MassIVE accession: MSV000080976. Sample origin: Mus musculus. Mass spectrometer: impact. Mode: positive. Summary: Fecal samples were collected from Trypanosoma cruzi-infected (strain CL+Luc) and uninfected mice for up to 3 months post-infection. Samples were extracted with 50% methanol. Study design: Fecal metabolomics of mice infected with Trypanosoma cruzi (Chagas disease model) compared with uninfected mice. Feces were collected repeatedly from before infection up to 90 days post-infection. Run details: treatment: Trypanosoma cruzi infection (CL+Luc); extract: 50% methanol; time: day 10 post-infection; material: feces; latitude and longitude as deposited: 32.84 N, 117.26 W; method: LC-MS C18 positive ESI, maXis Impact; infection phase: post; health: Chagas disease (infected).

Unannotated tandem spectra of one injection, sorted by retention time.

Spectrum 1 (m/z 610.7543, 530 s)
87.048 69
115.079 47
117.094 81
133.090 57
157.125 70
175.135 100
389.246 42
437.236 46
447.293 64
495.275 49
505.327 40
608.054 52
608.378 59
608.716 46

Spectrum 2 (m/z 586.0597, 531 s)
89.063 57
99.083 47
115.075 29
117.094 100
133.087 37
175.133 38
177.112 24
313.206 30
389.248 33
390.261 28
447.294 60
503.316 29
563.366 28
566.721 29

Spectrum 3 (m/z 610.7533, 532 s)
99.085 55
115.080 47
117.094 89
133.088 61
157.124 53
175.135 85
233.177 56
313.204 54
389.253 100
437.238 44
447.290 73
505.338 74
553.325 47
609.024 55

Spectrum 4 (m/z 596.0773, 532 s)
87.046 41
89.064 44
115.078 38
117.094 100
133.089 55
157.126 50
175.135 46
389.254 58
447.290 67
505.335 49
506.334 40
563.375 42
567.331 48
593.373 60

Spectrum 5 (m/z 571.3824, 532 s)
87.046 39
99.087 43
115.080 54
117.093 100
264.104 55
276.105 59
313.198 49
371.244 56
447.292 60
505.334 34
563.379 60

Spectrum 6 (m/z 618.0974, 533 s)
87.047 21
117.096 36
133.088 22
175.133 21
393.976 19
437.236 27
447.291 26
477.995 25
505.342 22
540.007 100
615.395 100
615.734 90
616.062 29
616.399 40

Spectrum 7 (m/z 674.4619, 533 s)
117.094 27
133.089 17
175.135 15
177.116 11
447.292 12
614.746 17
615.078 15
619.754 13
641.431 12
670.956 100
671.460 67
671.963 21
672.410 13
672.735 16

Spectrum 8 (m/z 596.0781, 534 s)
87.049 73
89.064 46
99.083 69
117.096 46
144.079 38
175.138 85
177.116 50
389.250 81
393.211 52
447.288 100
505.337 65
509.285 47
563.371 54
567.331 67

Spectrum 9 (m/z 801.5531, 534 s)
99.084 47
108.089 82
115.078 57
117.094 96
157.125 80
175.136 100
233.178 81
389.254 45
419.229 35
447.298 33
562.370 33
651.392 36
709.439 32
767.471 37

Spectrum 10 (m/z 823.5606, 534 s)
99.084 40
103.041 28
115.078 44
117.094 100
137.111 26
157.124 49
175.136 93
186.127 35
233.179 36
389.253 33
447.293 32
505.328 33
766.840 26
767.165 44

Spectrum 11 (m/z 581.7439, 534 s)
81.035 11
115.079 12
117.094 38
299.139 100
313.201 12
331.214 11
349.192 25
389.246 14
407.226 13
447.292 27
461.280 11
465.269 25
505.336 14
523.311 16

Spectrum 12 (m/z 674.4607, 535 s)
87.047 23
99.084 16
117.094 40
133.089 22
175.137 19
614.743 23
615.084 32
615.416 14
619.419 15
670.959 100
671.456 58
671.962 16
672.406 22
672.738 22
